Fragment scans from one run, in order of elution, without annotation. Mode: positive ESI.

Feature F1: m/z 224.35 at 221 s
93.16 40
114.08 100
121.18 15
132.11 17
142.10 50
160.13 22
165.22 27
206.32 13
224.35 68
224.39 88

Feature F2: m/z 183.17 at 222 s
57.00 13
73.01 24
114.08 100
119.09 12
123.20 19
124.20 12
132.10 57
138.23 24
142.10 11
160.13 22

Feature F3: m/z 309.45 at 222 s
59.11 32
120.20 20
123.20 15
247.39 8
277.39 13
291.42 28
292.41 13
309.41 16
309.45 100
309.49 27

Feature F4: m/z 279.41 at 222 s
149.17 31
201.25 12
219.27 42
229.32 6
247.35 8
261.38 27
279.37 100
279.41 84
279.45 15
279.49 6

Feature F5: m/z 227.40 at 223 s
55.11 11
83.17 6
100.21 100
209.37 22
227.40 44

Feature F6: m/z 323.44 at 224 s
173.54 8
259.33 10
291.39 100
291.42 11
305.42 14
305.45 13
323.44 62
323.48 90
323.52 24
323.56 17

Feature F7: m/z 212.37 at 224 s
84.16 17
138.26 61
152.22 2
173.54 2
180.28 4
194.27 2
212.30 5
212.34 7
212.35 1
212.37 100

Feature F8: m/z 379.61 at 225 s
105.14 6
124.20 11
188.31 7
232.31 84
233.31 12
250.33 100
251.34 15
379.53 22
379.56 20
379.61 7

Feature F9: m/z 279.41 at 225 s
107.19 33
147.24 100
162.25 30
204.30 31
222.33 29
236.36 39
263.36 48
263.40 85
264.35 34
264.38 62

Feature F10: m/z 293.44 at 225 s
173.54 3
203.35 7
229.36 5
231.38 19
247.39 5
249.41 7
275.41 29
293.40 17
293.44 100
293.48 12

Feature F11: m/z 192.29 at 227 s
86.18 10
91.14 100
100.21 32
119.17 17
128.15 29
164.27 11
192.26 12
192.29 47
192.33 44
192.37 89

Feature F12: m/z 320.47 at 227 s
138.19 5
202.32 8
230.38 62
240.38 5
258.40 26
276.43 14
303.43 5
320.47 100
320.50 55
320.54 37

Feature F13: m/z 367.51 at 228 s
173.54 23
303.40 19
327.40 47
335.46 58
349.49 37
350.47 22
367.48 15
367.51 100
367.55 75
367.59 14

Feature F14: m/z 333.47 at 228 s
173.55 8
241.34 9
242.34 11
273.39 10
301.42 100
302.42 16
315.45 11
333.48 87
333.51 32
333.55 9

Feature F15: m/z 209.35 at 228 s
59.11 100
89.15 35
103.18 48
133.22 10
173.54 6
191.31 16
209.30 6
209.34 14
209.35 9
209.36 6

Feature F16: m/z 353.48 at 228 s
173.55 13
293.40 11
308.42 10
335.46 34
335.49 17
336.44 19
336.48 15
353.48 73
353.52 100
353.56 46

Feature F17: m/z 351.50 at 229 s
84.13 7
101.16 7
319.44 12
333.44 9
333.47 16
334.46 11
351.46 16
351.50 100
351.54 54
351.58 48

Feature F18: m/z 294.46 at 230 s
173.54 6
276.40 6
276.42 4
277.39 8
294.39 5
294.42 21
294.44 12
294.46 88
294.50 100
294.53 4

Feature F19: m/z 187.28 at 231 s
109.17 4
120.20 29
121.15 6
137.20 8
149.17 48
155.22 3
162.22 100
167.15 5
173.25 6
173.55 3

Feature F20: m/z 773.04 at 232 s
167.22 15
173.54 17
173.55 100
225.27 24
239.33 67
295.40 13
299.36 33
357.94 11
369.49 12
381.57 13

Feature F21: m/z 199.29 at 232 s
55.99 23
74.17 100
79.13 19
93.16 20
95.14 19
100.17 27
115.09 68
139.21 42
167.26 20
199.38 30

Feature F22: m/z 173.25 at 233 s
67.12 17
79.13 16
81.15 92
85.15 12
109.17 100
111.15 34
127.20 24
137.20 89
155.22 14
173.25 14

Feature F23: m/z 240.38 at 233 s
59.11 31
87.13 8
89.15 9
117.17 100
139.22 7
163.26 7
223.34 26
240.32 7
240.36 12
240.40 16

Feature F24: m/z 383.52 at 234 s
173.54 19
348.46 13
349.47 20
351.47 79
365.50 31
366.48 19
383.53 100
383.56 57
383.60 17
383.71 37

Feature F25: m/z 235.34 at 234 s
130.19 27
132.18 21
143.26 12
157.23 18
158.22 64
175.26 100
199.38 9
217.31 10
235.34 36
235.38 13

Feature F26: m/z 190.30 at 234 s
81.15 38
109.17 47
111.15 24
120.20 22
127.20 22
137.20 97
149.17 54
155.22 41
162.22 51
173.25 100

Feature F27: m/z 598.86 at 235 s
110.17 8
124.20 8
125.18 17
142.23 24
173.54 40
173.55 10
184.28 100
185.28 11
216.34 12
598.87 12

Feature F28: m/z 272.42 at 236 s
101.16 10
146.24 12
236.40 9
254.43 15
272.36 23
272.38 10
272.40 21
272.42 24
272.43 100
272.46 60

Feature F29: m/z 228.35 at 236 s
80.13 9
95.18 19
119.20 8
122.22 100
136.25 11
150.24 11
154.28 8
182.30 62
228.35 48
228.39 26

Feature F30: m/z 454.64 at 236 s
84.13 12
126.18 76
127.16 26
138.19 39
144.21 20
168.23 19
186.26 45
187.25 28
204.29 100
236.35 32

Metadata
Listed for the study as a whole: Synechococcus, environmental samples
MS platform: Orbitrap ID-X
Sample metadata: material: marine dissolved organic matter; extract: PPL solid-phase extraction; method: Orbitrap ID-X, positive mode, MS2
Data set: DOM Interlab-LCMS 2021 - lab13
Tags: DOM, Interlab study
Repository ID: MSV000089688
